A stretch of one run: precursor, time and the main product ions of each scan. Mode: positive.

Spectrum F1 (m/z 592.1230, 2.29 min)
mass=109.067 height=4 / mass=111.042 height=6 / mass=135.039 height=6 / mass=136.061 height=5 / mass=152.057 height=39 / mass=153.055 height=7 / mass=154.060 height=4 / mass=231.088 height=4 / mass=238.983 height=4 / mass=266.010 height=33 / mass=268.012 height=4 / mass=274.107 height=8 / mass=278.125 height=11 / mass=284.020 height=26 / mass=292.117 height=4 / mass=303.013 height=4 / mass=345.126 height=8 / mass=366.068 height=9 / mass=425.159 height=15 / mass=441.191 height=7 / mass=443.168 height=100 / mass=444.171 height=18 / mass=445.180 height=7 / mass=459.199 height=51 / mass=460.203 height=9 / mass=461.169 height=5 / mass=477.209 height=13 / mass=477.229 height=4 / mass=516.089 height=5 / mass=528.172 height=5 / mass=532.109 height=4 / mass=550.247 height=4 / mass=556.103 height=5 / mass=574.101 height=4 / mass=574.132 height=8 / mass=575.127 height=5

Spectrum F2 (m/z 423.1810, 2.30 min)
mass=136.066 height=4 / mass=206.085 height=3 / mass=218.134 height=3 / mass=222.096 height=10 / mass=226.048 height=3 / mass=241.081 height=4 / mass=264.126 height=13 / mass=265.120 height=5 / mass=280.117 height=4 / mass=284.096 height=4 / mass=291.106 height=5 / mass=292.116 height=31 / mass=293.118 height=10 / mass=308.073 height=8 / mass=308.113 height=4 / mass=308.130 height=3 / mass=310.092 height=8 / mass=324.104 height=3 / mass=327.121 height=7 / mass=333.139 height=4 / mass=344.975 height=3 / mass=363.105 height=4 / mass=382.146 height=15 / mass=383.154 height=4 / mass=384.165 height=3 / mass=391.186 height=100 / mass=392.188 height=21 / mass=404.171 height=5 / mass=406.168 height=4

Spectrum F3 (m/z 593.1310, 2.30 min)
mass=109.066 height=2 / mass=111.043 height=3 / mass=135.045 height=4 / mass=136.063 height=2 / mass=140.069 height=4 / mass=152.057 height=29 / mass=153.064 height=4 / mass=266.010 height=12 / mass=274.111 height=12 / mass=278.123 height=12 / mass=284.025 height=9 / mass=291.143 height=3 / mass=292.117 height=8 / mass=303.023 height=3 / mass=315.129 height=3 / mass=326.072 height=3 / mass=326.089 height=3 / mass=361.130 height=2 / mass=363.140 height=3 / mass=416.193 height=3 / mass=425.143 height=4 / mass=425.164 height=4 / mass=426.149 height=4 / mass=443.167 height=100 / mass=444.161 height=15 / mass=444.178 height=13 / mass=445.175 height=6 / mass=459.199 height=7 / mass=460.194 height=8 / mass=461.173 height=3 / mass=477.212 height=8 / mass=478.215 height=2 / mass=495.161 height=5 / mass=561.222 height=4 / mass=574.130 height=3 / mass=576.151 height=2

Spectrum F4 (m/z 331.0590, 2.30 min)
mass=120.083 height=3 / mass=168.141 height=3 / mass=180.074 height=3 / mass=187.104 height=4 / mass=199.114 height=3 / mass=210.095 height=3 / mass=229.153 height=12 / mass=231.079 height=4 / mass=243.052 height=7 / mass=244.045 height=7 / mass=247.959 height=5 / mass=247.981 height=4 / mass=248.004 height=3 / mass=249.976 height=3 / mass=250.994 height=3 / mass=251.009 height=3 / mass=271.078 height=100 / mass=272.079 height=15 / mass=272.119 height=3 / mass=275.959 height=19 / mass=281.074 height=3 / mass=284.117 height=4 / mass=287.099 height=4 / mass=288.060 height=3 / mass=290.035 height=3 / mass=290.068 height=3 / mass=291.040 height=3 / mass=291.983 height=3 / mass=291.994 height=3 / mass=292.022 height=5 / mass=298.082 height=4 / mass=302.098 height=3 / mass=304.032 height=3 / mass=314.090 height=4 / mass=315.090 height=10 / mass=316.078 height=4

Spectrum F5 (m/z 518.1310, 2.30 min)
mass=135.043 height=10 / mass=140.073 height=7 / mass=165.056 height=5 / mass=189.064 height=4 / mass=209.091 height=4 / mass=242.050 height=8 / mass=272.097 height=5 / mass=274.106 height=9 / mass=338.045 height=7 / mass=342.092 height=5 / mass=342.109 height=4 / mass=361.109 height=5 / mass=368.100 height=100 / mass=369.102 height=22 / mass=384.128 height=6 / mass=385.117 height=6 / mass=385.137 height=19 / mass=386.109 height=78 / mass=387.109 height=19 / mass=388.090 height=21 / mass=393.038 height=9 / mass=394.052 height=5 / mass=415.153 height=7 / mass=443.153 height=6 / mass=473.110 height=7 / mass=473.152 height=6 / mass=474.186 height=6 / mass=476.132 height=5 / mass=477.203 height=4 / mass=490.129 height=7 / mass=500.133 height=10 / mass=500.163 height=8 / mass=500.193 height=6 / mass=501.133 height=5 / mass=502.160 height=7 / mass=503.214 height=6

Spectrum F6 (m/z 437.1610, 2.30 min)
mass=180.066 height=13 / mass=194.083 height=12 / mass=232.097 height=23 / mass=242.049 height=43 / mass=248.093 height=12 / mass=259.100 height=16 / mass=274.070 height=14 / mass=274.111 height=12 / mass=275.127 height=61 / mass=287.055 height=12 / mass=305.063 height=68 / mass=306.069 height=15 / mass=307.095 height=14 / mass=320.121 height=25 / mass=321.123 height=13 / mass=323.125 height=15 / mass=359.162 height=36 / mass=361.099 height=17 / mass=377.151 height=17 / mass=377.172 height=53 / mass=378.134 height=13 / mass=386.127 height=12 / mass=395.022 height=16 / mass=404.051 height=15 / mass=404.117 height=22 / mass=404.136 height=96 / mass=405.136 height=39 / mass=418.154 height=16 / mass=419.140 height=12 / mass=419.180 height=100 / mass=420.179 height=45 / mass=421.153 height=11 / mass=421.197 height=15 / mass=422.127 height=24 / mass=422.149 height=59 / mass=423.057 height=17

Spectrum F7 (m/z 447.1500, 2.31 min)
mass=83.050 height=16 / mass=123.055 height=24 / mass=124.038 height=37 / mass=135.044 height=23 / mass=140.068 height=44 / mass=154.088 height=20 / mass=193.050 height=18 / mass=195.070 height=16 / mass=196.098 height=16 / mass=210.077 height=20 / mass=224.092 height=100 / mass=242.045 height=26 / mass=246.113 height=27 / mass=250.107 height=56 / mass=252.120 height=21 / mass=274.103 height=27 / mass=274.121 height=21 / mass=288.124 height=34 / mass=318.095 height=70 / mass=332.122 height=60 / mass=333.090 height=40 / mass=334.089 height=28 / mass=334.135 height=51 / mass=335.124 height=53 / mass=336.128 height=22 / mass=347.139 height=16 / mass=388.177 height=17 / mass=390.116 height=39 / mass=405.206 height=25 / mass=406.190 height=68 / mass=414.158 height=29 / mass=417.162 height=28 / mass=429.167 height=51 / mass=431.194 height=17 / mass=432.077 height=16 / mass=432.161 height=31

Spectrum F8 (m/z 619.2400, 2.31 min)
mass=184.066 height=4 / mass=193.086 height=7 / mass=242.051 height=3 / mass=248.092 height=7 / mass=253.068 height=6 / mass=282.007 height=4 / mass=310.089 height=7 / mass=314.032 height=5 / mass=328.106 height=8 / mass=345.126 height=8 / mass=356.113 height=4 / mass=374.131 height=3 / mass=392.132 height=7 / mass=402.170 height=4 / mass=427.171 height=9 / mass=428.174 height=6 / mass=436.203 height=5 / mass=445.182 height=34 / mass=446.163 height=4 / mass=446.192 height=4 / mass=457.189 height=4 / mass=489.214 height=4 / mass=502.173 height=16 / mass=503.183 height=10 / mass=519.193 height=65 / mass=520.088 height=4 / mass=520.200 height=17 / mass=562.084 height=5 / mass=562.105 height=11 / mass=575.260 height=3 / mass=576.242 height=5 / mass=601.219 height=15 / mass=601.241 height=38 / mass=602.242 height=17 / mass=603.246 height=4 / mass=619.245 height=100

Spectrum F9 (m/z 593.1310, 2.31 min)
mass=109.061 height=3 / mass=135.047 height=3 / mass=152.058 height=34 / mass=153.060 height=4 / mass=244.144 height=2 / mass=268.114 height=3 / mass=274.108 height=13 / mass=275.094 height=3 / mass=275.113 height=2 / mass=278.122 height=17 / mass=284.022 height=3 / mass=284.137 height=3 / mass=291.139 height=4 / mass=292.109 height=3 / mass=292.123 height=6 / mass=349.031 height=4 / mass=361.123 height=3 / mass=425.155 height=15 / mass=426.162 height=4 / mass=429.196 height=3 / mass=443.166 height=100 / mass=444.158 height=11 / mass=444.179 height=12 / mass=445.178 height=7 / mass=459.202 height=4 / mass=460.197 height=9 / mass=461.173 height=3 / mass=461.205 height=7 / mass=477.204 height=5 / mass=479.193 height=3 / mass=495.164 height=3 / mass=496.165 height=4 / mass=561.225 height=7 / mass=574.220 height=3 / mass=575.255 height=2 / mass=576.201 height=3

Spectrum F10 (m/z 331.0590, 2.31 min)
mass=70.065 height=27 / mass=120.085 height=13 / mass=130.067 height=20 / mass=171.113 height=18 / mass=187.107 height=48 / mass=210.081 height=16 / mass=217.137 height=13 / mass=229.153 height=82 / mass=230.156 height=14 / mass=233.055 height=12 / mass=242.048 height=23 / mass=243.052 height=43 / mass=243.074 height=11 / mass=244.018 height=11 / mass=244.049 height=42 / mass=246.050 height=22 / mass=247.965 height=39 / mass=249.011 height=15 / mass=249.974 height=10 / mass=250.012 height=11 / mass=257.082 height=12 / mass=271.079 height=100 / mass=272.083 height=24 / mass=273.085 height=15 / mass=275.957 height=69 / mass=289.051 height=16 / mass=291.051 height=12 / mass=291.991 height=14 / mass=293.027 height=12 / mass=312.154 height=12 / mass=312.177 height=10 / mass=315.091 height=22 / mass=315.126 height=11 / mass=316.122 height=10

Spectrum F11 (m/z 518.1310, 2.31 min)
mass=135.046 height=26 / mass=166.051 height=9 / mass=242.044 height=34 / mass=248.092 height=12 / mass=263.055 height=10 / mass=361.082 height=13 / mass=361.116 height=9 / mass=368.093 height=22 / mass=369.099 height=10 / mass=375.097 height=10 / mass=385.128 height=15 / mass=386.111 height=32 / mass=386.128 height=12 / mass=388.087 height=100 / mass=389.091 height=21 / mass=393.034 height=25 / mass=409.061 height=17 / mass=420.053 height=11 / mass=432.073 height=19 / mass=443.140 height=17 / mass=460.073 height=18 / mass=460.125 height=10 / mass=473.143 height=12 / mass=474.077 height=15 / mass=475.188 height=10 / mass=480.078 height=32 / mass=485.202 height=13 / mass=490.124 height=27 / mass=491.145 height=24 / mass=492.088 height=18 / mass=492.104 height=36 / mass=500.089 height=11 / mass=502.079 height=13 / mass=502.102 height=9 / mass=503.215 height=15 / mass=518.123 height=76

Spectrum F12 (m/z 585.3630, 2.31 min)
mass=95.050 height=6 / mass=109.064 height=7 / mass=202.184 height=6 / mass=217.061 height=5 / mass=242.042 height=9 / mass=242.056 height=7 / mass=252.012 height=7 / mass=282.008 height=6 / mass=288.057 height=6 / mass=288.073 height=23 / mass=314.041 height=5 / mass=349.037 height=11 / mass=368.061 height=5 / mass=370.123 height=5 / mass=380.042 height=6 / mass=381.030 height=5 / mass=385.036 height=5 / mass=420.112 height=5 / mass=423.154 height=11 / mass=448.095 height=5 / mass=454.189 height=6 / mass=456.076 height=13 / mass=456.092 height=5 / mass=459.054 height=8 / mass=499.058 height=5 / mass=520.091 height=9 / mass=530.066 height=10 / mass=530.090 height=8 / mass=543.196 height=5 / mass=546.086 height=15 / mass=547.093 height=15 / mass=548.086 height=100 / mass=552.090 height=6 / mass=567.240 height=5 / mass=568.154 height=9 / mass=571.130 height=5

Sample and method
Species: Lecanicillium psalliotae
Mass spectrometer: Xevo TQ MS
Medium: brown rice
Strain: H35
Title: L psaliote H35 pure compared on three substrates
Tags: Hyperparasite fungi
